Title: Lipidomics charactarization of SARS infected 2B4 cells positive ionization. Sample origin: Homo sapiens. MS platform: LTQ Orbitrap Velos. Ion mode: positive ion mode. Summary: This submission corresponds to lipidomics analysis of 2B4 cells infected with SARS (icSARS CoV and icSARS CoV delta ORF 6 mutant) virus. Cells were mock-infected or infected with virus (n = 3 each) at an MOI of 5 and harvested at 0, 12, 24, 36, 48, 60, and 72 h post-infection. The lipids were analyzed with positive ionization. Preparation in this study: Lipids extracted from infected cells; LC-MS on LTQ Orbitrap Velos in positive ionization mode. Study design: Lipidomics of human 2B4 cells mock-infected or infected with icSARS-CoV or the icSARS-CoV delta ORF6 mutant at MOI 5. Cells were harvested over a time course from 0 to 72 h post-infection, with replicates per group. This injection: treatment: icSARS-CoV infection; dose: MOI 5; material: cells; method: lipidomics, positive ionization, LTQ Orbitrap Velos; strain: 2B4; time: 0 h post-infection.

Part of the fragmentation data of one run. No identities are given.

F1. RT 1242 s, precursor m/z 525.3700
• (184.0219,999)
• (185.0115,158)
• (211.0279,120)
• (267.1223,51)
• (270.2309,97)
• (271.2351,23)
• (344.1855,59)
• (469.1599,98)
• (478.3797,21)
• (482.3435,26)
• (487.3380,26)
• (489.2935,21)
• (506.3751,728)
• (507.3761,682)
• (508.4099,35)

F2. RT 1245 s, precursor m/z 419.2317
• (135.0359,23)
• (147.0218,27)
• (203.1045,219)
• (204.1341,238)
• (221.0838,22)
• (259.1689,72)
• (260.1746,150)
• (297.1267,45)
• (345.1816,21)
• (363.1443,999)
• (363.7819,47)
• (401.2829,81)

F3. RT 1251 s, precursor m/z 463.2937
• (333.1502,30)
• (351.1708,45)
• (389.2074,660)
• (389.8145,31)
• (407.2122,999)
• (407.8355,47)
• (445.2649,557)
• (445.9317,27)

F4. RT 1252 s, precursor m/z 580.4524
• (184.0261,25)
• (221.0650,29)
• (265.1194,46)
• (321.1777,999)
• (322.1572,28)
• (336.3329,27)
• (398.2574,393)
• (525.1576,246)
• (537.3230,25)
• (562.3965,65)
• (563.3132,21)
• (571.6056,47)

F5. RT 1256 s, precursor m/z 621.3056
• (415.2325,13)
• (565.2557,557)
• (566.2579,126)
• (603.4237,22)
• (621.3119,999)

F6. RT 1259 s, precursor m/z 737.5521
• (184.0845,116)
• (235.0325,61)
• (263.3229,382)
• (453.2883,98)
• (454.3536,77)
• (471.3433,64)
• (552.6109,248)
• (593.7995,76)
• (613.5844,77)
• (639.5131,382)
• (640.5377,79)
• (663.5382,69)
• (667.4130,137)
• (677.4401,208)
• (679.5503,149)
• (681.4649,184)
• (682.3704,86)
• (691.5117,149)
• (693.3759,85)
• (701.3693,397)
• (702.3348,103)
• (707.5199,135)
• (709.3763,94)
• (719.4855,999)
• (720.4424,737)
• (721.1862,72)
• (722.2615,63)
• (728.8748,66)

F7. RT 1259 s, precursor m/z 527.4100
• (104.0700,137)
• (163.1106,49)
• (195.1367,71)
• (211.0951,999)
• (212.0986,128)
• (267.1574,227)
• (268.1609,43)
• (270.2775,27)
• (326.1941,43)
• (344.2047,229)
• (345.2078,50)
• (478.3857,98)
• (479.3892,43)
• (482.3806,26)
• (508.3987,22)
• (527.4102,970)

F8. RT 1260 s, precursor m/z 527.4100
• (211.0252,999)
• (212.0324,197)
• (267.0893,502)
• (268.1109,118)
• (270.2266,126)
• (304.2377,55)
• (326.1751,79)
• (344.1739,582)
• (345.1707,194)
• (365.1831,63)
• (386.2544,142)
• (414.8260,58)
• (453.3536,47)
• (457.2296,64)
• (467.3087,39)
• (471.1831,231)
• (478.3796,112)
• (479.3825,49)
• (481.4254,126)
• (482.4144,190)
• (483.4075,84)
• (484.3570,40)
• (489.3177,40)
• (491.3571,58)
• (508.3680,119)
• (509.3405,436)
• (510.3763,244)
• (518.2074,39)

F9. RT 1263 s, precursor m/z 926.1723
• (339.9632,89)
• (524.2305,21)
• (552.1517,999)
• (570.1313,105)
• (665.5415,36)
• (666.5472,29)
• (909.1388,109)

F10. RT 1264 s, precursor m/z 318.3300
• (106.0858,519)
• (107.0897,130)
• (114.8478,62)
• (206.9158,73)
• (285.8460,72)
• (290.1511,70)
• (296.9296,75)
• (299.3109,254)
• (300.2056,78)
• (318.3259,999)

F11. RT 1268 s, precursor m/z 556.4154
• (115.0751,77)
• (168.8548,64)
• (195.1361,156)
• (197.0810,88)
• (241.1037,59)
• (270.2769,715)
• (297.1677,551)
• (304.2835,142)
• (330.7281,53)
• (556.4151,999)

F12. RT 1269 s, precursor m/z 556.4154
• (169.0508,28)
• (181.0454,21)
• (183.0475,20)
• (195.0496,53)
• (197.0612,41)
• (241.0397,51)
• (256.2275,26)
• (270.2399,687)
• (286.2951,24)
• (297.1198,999)
• (304.2482,107)
• (360.2545,166)
• (361.2501,32)
• (374.1866,159)
• (381.2016,26)
• (415.2769,379)
• (430.3581,37)
• (500.3266,88)
• (512.4439,38)
• (538.3581,178)
• (539.3865,167)

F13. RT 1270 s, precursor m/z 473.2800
• (151.0937,25)
• (163.1289,27)
• (311.1301,293)
• (323.1268,66)
• (389.2465,999)
• (399.2133,77)
• (403.2487,21)
• (417.2126,273)
• (455.2754,250)

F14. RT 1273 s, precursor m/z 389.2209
• (129.0298,321)
• (130.0341,40)
• (137.0147,49)
• (196.1416,40)
• (241.0993,41)
• (269.2152,113)
• (270.2736,110)
• (277.0342,48)
• (279.2000,40)
• (288.2267,48)
• (298.2888,164)
• (314.3912,85)
• (315.1647,332)
• (316.3721,42)
• (319.1523,79)
• (328.2931,54)
• (329.2838,66)
• (332.2638,863)
• (333.1665,999)
• (334.1099,51)
• (343.1962,86)
• (347.2385,50)
• (351.2959,39)
• (353.2458,86)
• (361.2103,82)
• (370.2538,123)
• (371.2160,557)
• (372.1140,105)

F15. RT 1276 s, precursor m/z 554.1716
• (197.1706,33)
• (209.0819,48)
• (267.1099,42)
• (270.3159,61)
• (284.1562,32)
• (286.2847,33)
• (295.1412,999)
• (298.2209,25)
• (327.1917,44)
• (356.2571,38)
• (358.1878,38)
• (366.0008,21)
• (368.2818,38)
• (371.1348,28)
• (372.2019,995)
• (412.2462,22)
• (413.3428,489)
• (494.3875,25)
• (498.2898,45)
• (506.4867,52)
• (508.3138,26)
• (510.4626,52)
• (511.4415,39)
• (518.5099,26)
• (524.5378,25)
• (536.3255,678)
• (537.4543,693)

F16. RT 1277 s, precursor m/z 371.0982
• (91.0568,130)
• (149.0438,37)
• (266.9963,54)
• (268.9762,90)
• (281.0490,28)
• (285.0075,999)
• (299.0588,48)
• (313.1777,88)
• (315.1569,112)
• (355.0670,406)

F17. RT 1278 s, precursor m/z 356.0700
• (91.0568,217)
• (92.0567,31)
• (266.9969,66)
• (267.9976,61)
• (268.9764,73)
• (269.9762,68)
• (285.0076,844)
• (286.0077,999)
• (327.2302,20)
• (340.0367,31)
• (356.0679,387)

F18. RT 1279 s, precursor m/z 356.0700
• (180.0911,204)
• (192.0890,100)
• (266.9627,999)
• (267.9671,772)
• (268.9314,46)
• (270.0092,32)
• (271.1654,26)
• (283.2318,21)
• (284.9747,89)
• (286.0098,76)
• (299.1494,87)
• (300.1696,323)
• (320.2581,82)
• (327.3009,49)
• (328.3473,52)
• (337.2691,203)
• (338.2956,405)
• (339.1828,137)
• (340.0342,69)

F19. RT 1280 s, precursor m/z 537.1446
• (118.0854,447)
• (149.0438,149)
• (167.0546,55)
• (173.0792,52)
• (184.0719,419)
• (226.2520,60)
• (233.1505,62)
• (270.2774,202)
• (277.1778,999)
• (278.1820,151)
• (281.0486,148)
• (282.0495,155)
• (286.2708,68)
• (299.0598,196)
• (300.0592,248)
• (344.9725,70)
• (345.9728,57)
• (360.0258,58)
• (364.3577,52)
• (416.0338,112)
• (419.3068,84)
• (460.9461,80)
• (461.9482,57)
• (501.2432,58)
• (501.3857,602)
• (518.4250,62)
• (520.9133,666)
• (521.9106,71)

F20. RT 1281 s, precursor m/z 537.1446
• (118.0926,43)
• (184.0925,113)
• (270.2088,63)
• (277.1437,528)
• (278.0909,111)
• (281.0528,96)
• (281.9994,97)
• (288.1961,57)
• (327.1873,60)
• (364.2634,102)
• (365.2616,48)
• (402.2558,49)
• (407.2942,44)
• (463.2486,59)
• (467.3430,80)
• (477.3539,47)
• (480.3596,86)
• (481.2579,168)
• (491.3073,52)
• (493.3780,58)
• (501.3776,710)
• (504.0893,273)
• (518.4476,517)
• (519.3378,646)
• (520.1487,999)
• (520.9804,138)
• (521.9621,51)
• (528.0521,147)

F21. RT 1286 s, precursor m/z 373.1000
• (91.0569,130)
• (139.0718,92)
• (151.0717,123)
• (209.1475,73)
• (221.1495,999)
• (267.2653,73)
• (285.0060,134)
• (286.0079,123)
• (287.0048,672)
• (288.2864,68)
• (291.2268,457)
• (303.2272,612)
• (316.1575,82)
• (317.1608,163)
• (327.2279,139)
• (357.0649,318)
• (373.1028,89)

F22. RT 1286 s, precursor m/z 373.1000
• (288.2628,22)
• (303.2102,80)
• (315.1806,20)
• (316.2489,44)
• (317.1679,101)
• (327.2137,44)
• (345.1979,27)
• (354.2876,28)
• (355.2354,136)
• (356.1124,29)
• (357.0656,999)

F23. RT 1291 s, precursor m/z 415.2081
• (91.0515,28)
• (119.0360,999)
• (126.9813,72)
• (132.9790,53)
• (247.0659,31)
• (270.2322,46)
• (277.0611,73)
• (279.0842,40)
• (295.0751,281)
• (298.2731,23)
• (359.1505,23)
• (397.2466,67)

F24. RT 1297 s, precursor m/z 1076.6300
• (265.1609,98)
• (266.2227,34)
• (549.3100,112)
• (550.3696,255)
• (551.3583,137)
• (611.6640,21)
• (794.4066,28)
• (795.5304,22)
• (833.5775,126)
• (834.4825,505)
• (835.4781,999)
• (836.3323,26)
• (1041.4615,35)
• (1058.7261,58)
• (1059.6846,145)

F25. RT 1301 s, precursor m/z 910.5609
• (282.9769,151)
• (321.2216,90)
• (365.3008,27)
• (509.2180,91)
• (545.4434,26)
• (561.4566,31)
• (599.4709,55)
• (617.5035,25)
• (628.7087,70)
• (648.6119,24)
• (649.6031,158)
• (650.5319,842)
• (668.6120,45)
• (707.4089,119)
• (725.3140,439)
• (763.5008,280)
• (780.7350,51)
• (781.4349,999)
• (819.4880,339)
• (837.3967,580)
• (838.1937,34)
• (851.6766,35)
• (854.6299,35)
• (867.5884,28)
• (874.5058,43)
• (875.6118,242)
• (892.7312,125)
• (893.6277,66)

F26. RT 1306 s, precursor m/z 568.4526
• (135.0121,10)
• (163.0042,23)
• (180.9761,24)
• (225.0551,128)
• (281.1314,269)
• (298.3493,26)
• (309.1294,31)
• (310.2614,9)
• (314.2745,34)
• (316.2664,12)
• (340.2053,14)
• (342.2352,18)
• (358.1891,384)
• (386.2999,20)
• (512.2991,19)
• (524.4712,27)
• (550.4426,460)
• (551.3916,134)
• (568.4484,999)

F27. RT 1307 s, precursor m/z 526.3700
• (184.0108,256)
• (185.0001,92)
• (185.9886,25)
• (211.0503,36)
• (267.1011,29)
• (270.2328,54)
• (271.2362,59)
• (344.1772,44)
• (385.2548,62)
• (465.2477,68)
• (470.2220,32)
• (506.3851,31)
• (507.3777,999)
• (508.3598,749)
• (509.3519,120)

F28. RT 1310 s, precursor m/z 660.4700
• (95.0848,34)
• (133.0846,32)
• (184.0720,400)
• (203.1068,30)
• (219.1726,50)
• (220.1770,48)
• (251.1260,999)
• (252.1292,959)
• (253.1313,411)
• (307.1880,688)
• (308.1913,956)
• (309.1941,498)
• (351.2026,45)
• (352.2075,89)
• (363.2496,56)
• (364.2538,140)
• (365.2573,95)
• (399.1781,127)
• (400.1806,360)
• (401.1824,270)
• (417.1878,67)
• (418.1906,287)
• (419.1929,224)
• (456.2414,102)
• (457.2446,152)
• (512.3059,120)
• (513.3071,258)
• (569.3735,46)

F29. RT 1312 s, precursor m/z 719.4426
• (176.1183,480)
• (184.0721,254)
• (185.0759,34)
• (203.1054,30)
• (219.1726,249)
• (232.1804,104)
• (237.1109,71)
• (267.1209,123)
• (278.1861,45)
• (285.1306,29)
• (312.1059,59)
• (322.1747,61)
• (323.1820,59)
• (340.1856,311)
• (348.2280,26)
• (368.1672,102)
• (378.2372,33)
• (396.2486,32)
• (414.1643,68)
• (432.1745,281)
• (460.1567,41)
• (470.2266,209)
• (488.2370,999)
• (516.2187,46)
• (526.2888,144)
• (544.2990,268)
• (582.3510,50)
• (600.3628,44)

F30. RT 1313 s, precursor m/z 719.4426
• (366.2166,30)
• (368.1371,33)
• (478.1399,53)
• (488.2170,183)
• (516.2250,117)
• (534.1846,188)
• (544.3028,999)
• (572.2654,22)
• (590.1863,56)
• (600.3467,190)
• (638.4379,25)
• (656.4222,94)
